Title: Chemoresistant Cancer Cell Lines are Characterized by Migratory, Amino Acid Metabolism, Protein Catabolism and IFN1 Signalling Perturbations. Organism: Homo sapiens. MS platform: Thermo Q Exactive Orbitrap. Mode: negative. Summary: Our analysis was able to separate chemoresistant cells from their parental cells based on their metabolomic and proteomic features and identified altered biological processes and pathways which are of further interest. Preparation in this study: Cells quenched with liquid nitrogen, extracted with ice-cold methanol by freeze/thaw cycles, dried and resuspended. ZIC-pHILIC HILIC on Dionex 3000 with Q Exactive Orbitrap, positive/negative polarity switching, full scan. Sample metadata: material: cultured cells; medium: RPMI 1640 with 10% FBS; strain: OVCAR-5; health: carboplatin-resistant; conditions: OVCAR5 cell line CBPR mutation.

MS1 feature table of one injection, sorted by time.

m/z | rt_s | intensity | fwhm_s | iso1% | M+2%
476.6255 | 1680 | 5.8e5 | 33 | - | -
392.7241 | 1684 | 3.1e5 | 40 | - | -
390.7259 | 1685 | 4.2e5 | 40 | - | -
388.7278 | 1685 | 2.7e5 | 35 | - | -
384.6996 | 1688 | 3.1e5 | 9 | - | -
290.0125 | 1692 | 4.9e5 | 97 | - | -
89.0242 | 1693 | 1.8e6 | 10 | - | -
203.8184 | 1694 | 2.4e5 | 16 | - | -
190.0044 | 1696 | 2.4e5 | 35 | - | -
104.9517 | 1699 | 2.7e5 | 30 | - | -
205.8693 | 1699 | 2.4e5 | 19 | - | -
205.8644 | 1701 | 3.7e5 | 12 | - | -
203.8662 | 1701 | 3.1e5 | 12 | - | -
205.8479 | 1702 | 4.0e5 | 30 | - | -
294.7299 | 1704 | 2.3e5 | 18 | - | -
280.7948 | 1705 | 5.1e5 | 74 | - | -
89.0242 | 1705 | 1.7e6 | 7 | 5 | -
205.7998 | 1710 | 3.3e5 | 29 | - | -
123.9287 | 1715 | 3.6e5 | 74 | - | -
171.8711 | 1715 | 4.0e5 | 93 | - | -
203.8184 | 1717 | 3.3e5 | 19 | - | -
187.8799 | 1722 | 3.0e5 | 70 | - | -
258.7979 | 1724 | 2.4e6 | 85 | - | -
121.9306 | 1725 | 7.4e5 | 100 | - | -
214.8590 | 1726 | 4.3e5 | 92 | - | -
321.7835 | 1726 | 5.7e5 | 72 | - | -
204.8476 | 1726 | 2.5e5 | 99 | - | -
169.8731 | 1727 | 4.4e5 | 112 | - | -
287.7619 | 1728 | 5.1e5 | 54 | - | -
203.8710 | 1728 | 3.5e5 | 11 | - | -
95.9514 | 1728 | 2.9e5 | 39 | - | -
168.8649 | 1728 | 2.6e5 | 55 | - | -
89.0242 | 1729 | 1.7e6 | 24 | - | -
267.7982 | 1730 | 2.7e5 | 39 | - | -
342.7264 | 1731 | 2.4e5 | 44 | - | -
205.7943 | 1733 | 3.1e5 | 6 | - | -
203.7969 | 1733 | 2.6e5 | 7 | - | -
322.7178 | 1734 | 3.3e5 | 49 | - | -
256.7998 | 1735 | 2.0e6 | 70 | - | -
338.7301 | 1735 | 8.5e5 | 73 | - | -
400.6518 | 1735 | 7.3e5 | 81 | - | -
188.8697 | 1735 | 5.3e5 | 79 | - | -
228.8288 | 1736 | 4.3e5 | 109 | - | -
234.8491 | 1737 | 7.1e5 | 65 | - | -
186.8714 | 1737 | 6.4e5 | 95 | - | -
319.7853 | 1737 | 4.1e5 | 41 | - | -
544.5039 | 1737 | 2.3e5 | 60 | - | -
203.8595 | 1738 | 3.4e5 | 18 | - | -
121.9495 | 1738 | 2.5e5 | 90 | - | -
187.8387 | 1739 | 3.0e5 | 49 | - | -
340.7284 | 1741 | 5.8e5 | 68 | - | -
285.7641 | 1742 | 8.0e5 | 73 | - | -
89.0241 | 1743 | 1.7e6 | 5 | - | -
374.6966 | 1743 | 5.0e5 | 69 | - | -
372.6984 | 1743 | 2.7e5 | 22 | - | -
180.8640 | 1744 | 1.2e6 | 95 | - | -
143.9186 | 1744 | 1.1e6 | 134 | - | -
402.6496 | 1744 | 6.4e5 | 75 | - | -
205.8642 | 1745 | 4.9e5 | 16 | - | -
185.8851 | 1745 | 4.0e5 | 88 | - | -
185.8358 | 1745 | 2.6e5 | 12 | - | -
550.5528 | 1745 | 2.4e5 | 19 | - | -
212.8613 | 1746 | 1.3e6 | 131 | - | -
376.6948 | 1746 | 3.7e5 | 83 | - | -
248.8190 | 1747 | 8.6e5 | 104 | - | -
283.7661 | 1747 | 5.5e5 | 76 | - | -
404.6478 | 1747 | 3.9e5 | 63 | - | -
89.0242 | 1748 | 1.7e6 | 9 | - | -
210.8630 | 1749 | 1.5e6 | 122 | - | -
336.7324 | 1750 | 5.2e5 | 66 | - | -
203.8707 | 1751 | 4.9e5 | 16 | - | -
260.7958 | 1752 | 1.1e6 | 94 | - | -
141.9204 | 1753 | 2.2e6 | 154 | - | -
205.8479 | 1753 | 6.3e5 | 119 | - | -
203.8140 | 1753 | 5.7e5 | 220 | - | -
203.8498 | 1753 | 5.1e5 | 58 | - | -
398.6543 | 1753 | 5.1e5 | 67 | - | -
205.8580 | 1753 | 5.0e5 | 18 | - | -
119.9513 | 1753 | 4.7e5 | 75 | - | -
323.7817 | 1754 | 2.7e5 | 39 | - | -
250.8167 | 1755 | 9.8e5 | 99 | - | -
508.5611 | 1758 | 2.4e5 | 69 | - | -
207.8499 | 1758 | 2.3e5 | 8 | - | -
252.8149 | 1761 | 5.2e5 | 49 | - | -
320.7196 | 1761 | 4.9e5 | 92 | - | -
339.7492 | 1761 | 2.9e5 | 5 | - | -
205.8647 | 1762 | 4.4e5 | 5 | - | -
203.8184 | 1766 | 4.9e5 | 108 | - | -
205.8693 | 1766 | 4.5e5 | 8 | - | -
203.8707 | 1767 | 3.5e5 | 8 | - | -
189.8368 | 1768 | 2.6e5 | 26 | - | -
89.0242 | 1769 | 1.6e6 | 8 | - | -
463.6290 | 1772 | 2.4e5 | 46 | - | -
205.7942 | 1773 | 3.9e5 | 7 | - | -
203.7970 | 1773 | 3.1e5 | 9 | - | -
203.8597 | 1774 | 2.7e5 | 29 | - | -
277.8363 | 1775 | 5.8e5 | 14 | - | -
187.8388 | 1775 | 2.6e5 | 20 | - | -
205.8646 | 1777 | 4.2e5 | 5 | - | -
203.8661 | 1777 | 3.7e5 | 8 | - | -
